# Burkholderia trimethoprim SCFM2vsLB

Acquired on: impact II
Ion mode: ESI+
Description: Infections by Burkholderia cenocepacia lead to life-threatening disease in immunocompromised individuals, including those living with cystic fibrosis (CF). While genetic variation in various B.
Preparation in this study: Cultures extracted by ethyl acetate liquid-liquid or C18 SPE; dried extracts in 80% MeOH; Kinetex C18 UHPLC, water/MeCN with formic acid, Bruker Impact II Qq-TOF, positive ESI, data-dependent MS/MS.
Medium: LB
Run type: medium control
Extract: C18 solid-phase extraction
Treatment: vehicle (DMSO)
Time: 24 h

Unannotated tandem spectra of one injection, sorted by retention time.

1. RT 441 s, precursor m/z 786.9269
{70.0650, 13}|{211.1433, 10}|{230.1133, 100}|{231.1166, 9}|{245.1260, 6}|
{310.2127, 11}|{365.2172, 8}|{572.3462, 7}|{785.4255, 9}|{786.9241, 33}

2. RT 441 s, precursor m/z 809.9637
{70.0650, 4}|{200.1397, 4}|{215.1397, 3}|{229.1532, 3}|{263.1389, 24}|
{360.1920, 100}|{459.2610, 4}|{807.4407, 6}

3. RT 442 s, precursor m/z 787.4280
{70.0651, 15}|{136.0751, 5}|{211.1437, 9}|{213.0850, 5}|{230.1135, 100}|
{245.1282, 6}|{310.2121, 11}|{365.2192, 10}|{572.3450, 7}|{785.4214, 6}

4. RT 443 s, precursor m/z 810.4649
{70.0650, 4}|{200.1391, 4}|{229.1540, 3}|{263.1389, 21}|{360.1914, 100}|
{459.2610, 4}|{807.9402, 4}

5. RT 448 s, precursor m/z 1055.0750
{245.1132, 29}|{308.1979, 4}|{356.1468, 2}|{373.1723, 4}|{583.3254, 3}|
{818.9593, 3}|{827.4325, 3}|{941.5129, 29}|{1044.0891, 6}|{1055.0763, 100}

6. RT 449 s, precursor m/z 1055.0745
{70.0654, 1}|{200.1395, 8}|{245.1133, 26}|{325.1882, 3}|{355.1623, 2}|
{373.1722, 2}|{819.4601, 4}|{827.4293, 4}|{932.5142, 3}|{941.5124, 28}|
{1044.0809, 5}|{1055.0762, 100}

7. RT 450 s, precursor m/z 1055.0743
{200.1390, 8}|{228.1336, 8}|{245.1130, 28}|{325.1862, 4}|{355.1608, 2}|
{373.1729, 3}|{409.2448, 2}|{583.3264, 3}|{818.9568, 4}|{827.4305, 3}|
{849.4083, 2}|{932.5154, 2}|{941.0118, 29}|{1044.0836, 6}|{1055.0756, 100}

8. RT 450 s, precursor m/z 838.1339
{70.0654, 8}|{197.1284, 5}|{229.1552, 7}|{245.1136, 100}|{340.1635, 6}|
{453.2467, 8}|{455.2649, 6}|{583.3268, 11}|{653.3622, 10}|{827.4272, 8}|
{838.1336, 53}

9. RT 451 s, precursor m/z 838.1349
{70.0651, 7}|{148.0599, 2}|{197.1285, 3}|{229.1550, 5}|{245.1133, 100}|
{296.1962, 3}|{340.1592, 7}|{453.2468, 8}|{583.3247, 11}|{653.3643, 9}|
{827.4305, 7}|{836.4745, 5}|{838.1360, 51}

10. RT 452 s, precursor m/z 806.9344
{70.0649, 12}|{183.1490, 7}|{213.0869, 8}|{230.1137, 100}|{337.2250, 5}|
{611.3555, 8}|{805.4255, 5}

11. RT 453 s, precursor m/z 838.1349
{70.0652, 8}|{86.0968, 4}|{169.1337, 3}|{197.1289, 3}|{209.0924, 2}|
{226.1193, 5}|{229.1555, 4}|{245.1131, 100}|{340.1621, 7}|{342.1815, 6}|
{453.2451, 7}|{455.2649, 5}|{583.3244, 11}|{653.3615, 11}|{827.4296, 8}|
{836.4730, 3}|{838.1346, 58}

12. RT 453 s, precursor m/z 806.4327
{70.0652, 14}|{155.0806, 5}|{213.0881, 5}|{230.1135, 100}|{245.1173, 5}|
{337.2252, 5}|{611.3546, 8}

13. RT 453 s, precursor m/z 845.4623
{70.0646, 12}|{197.1282, 5}|{229.1560, 8}|{245.1136, 100}|{340.1630, 15}|
{453.2477, 7}|{843.4012, 55}|{845.4625, 88}

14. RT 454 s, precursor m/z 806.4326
{70.0650, 14}|{183.1489, 7}|{213.0868, 6}|{230.1131, 100}|{245.1293, 3}|
{337.2239, 6}|{365.2191, 5}|{594.3254, 8}|{611.3562, 8}|{774.4185, 4}|
{806.4320, 39}

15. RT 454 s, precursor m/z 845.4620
{70.0651, 14}|{86.0962, 5}|{169.1328, 4}|{197.1273, 5}|{229.1539, 9}|
{245.1128, 100}|{340.1627, 11}|{453.2450, 11}|{843.4018, 37}|{845.4628, 94}

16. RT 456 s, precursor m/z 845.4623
{70.0652, 8}|{197.1293, 5}|{226.1181, 7}|{230.1161, 5}|{245.1134, 100}|
{340.1628, 10}|{425.2531, 4}|{453.2456, 10}|{583.3254, 5}|{653.3629, 6}|
{843.4043, 20}|{845.4639, 97}

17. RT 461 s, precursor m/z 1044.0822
{229.1527, 4}|{245.1129, 100}|{356.1455, 4}|{373.1703, 5}|{583.3250, 14}|
{827.4307, 16}|{1044.0830, 89}

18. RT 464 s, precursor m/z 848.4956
{70.0652, 8}|{171.1486, 7}|{229.1547, 52}|{230.1590, 8}|{245.1146, 18}|
{439.2919, 8}|{530.2863, 6}|{635.3528, 9}|{749.9268, 13}|{845.4649, 9}|
{846.4614, 7}|{848.4954, 100}

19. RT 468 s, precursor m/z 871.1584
{70.0652, 8}|{101.0713, 4}|{120.0800, 2}|{199.1068, 9}|{227.1028, 32}|
{229.1175, 8}|{230.1130, 5}|{245.1132, 13}|{296.1965, 6}|{340.1621, 11}|
{344.1819, 99}|{425.2512, 5}|{453.2449, 13}|{455.2641, 9}|{472.2910, 3}|
{583.3248, 21}|{638.3537, 5}|{653.3604, 20}|{843.4873, 7}|{869.4578, 5}|
{871.1569, 100}

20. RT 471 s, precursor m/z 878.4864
{70.0647, 8}|{227.1028, 16}|{229.1178, 5}|{230.1131, 6}|{245.1127, 15}|
{296.1960, 7}|{340.1613, 11}|{344.1817, 56}|{453.2459, 10}|{653.3623, 8}|
{871.1589, 4}|{878.4843, 100}

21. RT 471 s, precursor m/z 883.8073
{70.0647, 9}|{173.1285, 8}|{226.1187, 19}|{245.1128, 10}|{344.1821, 27}|
{453.2457, 12}|{879.1490, 7}|{883.8052, 100}

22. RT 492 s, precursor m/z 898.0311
{199.1069, 9}|{227.1025, 34}|{229.1192, 7}|{245.1141, 10}|{251.1508, 6}|
{344.1819, 100}|{583.3230, 12}

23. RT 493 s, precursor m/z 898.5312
{70.0658, 4}|{199.1082, 7}|{227.1029, 29}|{229.1193, 9}|{245.1149, 9}|
{344.1818, 86}|{583.3263, 8}|{869.5584, 7}|{898.5329, 100}

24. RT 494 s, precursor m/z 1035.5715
{245.1131, 100}|{409.2436, 5}|{583.3247, 15}|{827.4309, 18}|{1035.5703, 97}

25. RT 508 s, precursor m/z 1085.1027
{227.1018, 15}|{245.1147, 4}|{308.1962, 5}|{344.1814, 100}|{472.2398, 6}|
{583.3231, 15}|{926.4937, 16}|{1032.6090, 9}|{1085.1021, 96}

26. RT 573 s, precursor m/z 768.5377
{376.2594, 44}|{393.2859, 16}|{398.2408, 100}|{582.8570, 2}

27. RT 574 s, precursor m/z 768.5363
{376.2591, 45}|{393.2851, 17}|{395.2328, 5}|{398.2410, 100}|{404.2388, 3}|
{582.8568, 5}

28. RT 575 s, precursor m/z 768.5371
{376.2584, 43}|{393.2847, 17}|{395.2325, 6}|{395.7329, 2}|{398.2403, 100}|
{404.2381, 3}|{582.8560, 5}

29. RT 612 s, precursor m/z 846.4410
{119.0850, 68}|{135.0798, 23}|{147.0646, 3}|{233.0756, 4}|{281.1370, 8}|
{300.1114, 6}|{415.2099, 42}|{432.2365, 19}|{437.1920, 100}|{641.2858, 3}

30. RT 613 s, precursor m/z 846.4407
{107.0851, 2}|{119.0849, 89}|{135.0798, 32}|{147.0645, 5}|{281.1378, 12}|
{415.2094, 54}|{432.2357, 24}|{437.1921, 100}

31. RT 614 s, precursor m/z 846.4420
{107.0852, 2}|{119.0851, 100}|{135.0793, 34}|{281.1368, 12}|{415.2094, 48}|
{432.2375, 22}|{437.1923, 93}

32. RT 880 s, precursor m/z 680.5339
{231.1429, 10}|{350.2577, 49}|{353.2657, 100}|{515.3948, 26}

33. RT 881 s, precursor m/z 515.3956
{71.0855, 4}|{95.0848, 6}|{112.0278, 30}|{121.0319, 2}|{131.0010, 17}|
{194.1238, 3}|{223.0487, 26}|{231.1428, 40}|{240.1483, 5}|{295.1940, 22}|
{313.2055, 16}|{350.2570, 100}|{387.2415, 21}|{515.3948, 34}

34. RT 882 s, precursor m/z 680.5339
{231.1424, 8}|{350.2575, 50}|{353.2658, 100}|{354.2694, 15}|{515.3954, 20}

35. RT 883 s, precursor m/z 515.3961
{71.0852, 4}|{85.1009, 6}|{112.0280, 35}|{121.0333, 3}|{131.0013, 18}|
{194.1240, 2}|{223.0489, 33}|{231.1429, 52}|{240.1485, 6}|{295.1943, 22}|
{313.2053, 16}|{350.2574, 100}|{352.2548, 2}|{387.2419, 21}|{515.3953, 35}

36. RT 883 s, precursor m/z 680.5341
{231.1429, 9}|{350.2580, 52}|{353.2659, 100}|{515.3961, 24}

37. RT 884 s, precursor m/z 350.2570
{112.0280, 7}|{131.0012, 41}|{231.1438, 13}|{295.1943, 36}|{313.2047, 18}|
{350.2567, 100}

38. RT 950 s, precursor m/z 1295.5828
{637.3087, 8}|{659.2859, 100}|{660.2891, 34}|{977.9362, 18}|{1293.5900, 8}|
{1295.5840, 56}

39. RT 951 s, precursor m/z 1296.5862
{637.3042, 5}|{659.2859, 100}|{660.2889, 38}|{977.4329, 24}|{1296.5836, 51}

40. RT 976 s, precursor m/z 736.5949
{245.1578, 4}|{378.2888, 35}|{381.2967, 100}|{557.4422, 18}

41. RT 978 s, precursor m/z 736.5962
{245.1590, 3}|{378.2887, 32}|{381.2968, 100}|{557.4417, 15}

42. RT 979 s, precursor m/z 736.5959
{245.1582, 4}|{378.2885, 37}|{381.2962, 100}|{557.4416, 18}

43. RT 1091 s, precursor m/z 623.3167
{159.0807, 9}|{193.0407, 5}|{223.0516, 100}|{271.2057, 20}|{279.1144, 42}|
{297.1254, 11}|{335.1768, 14}|{453.1234, 12}|{509.1859, 19}|{565.2463, 25}|
{621.3103, 66}
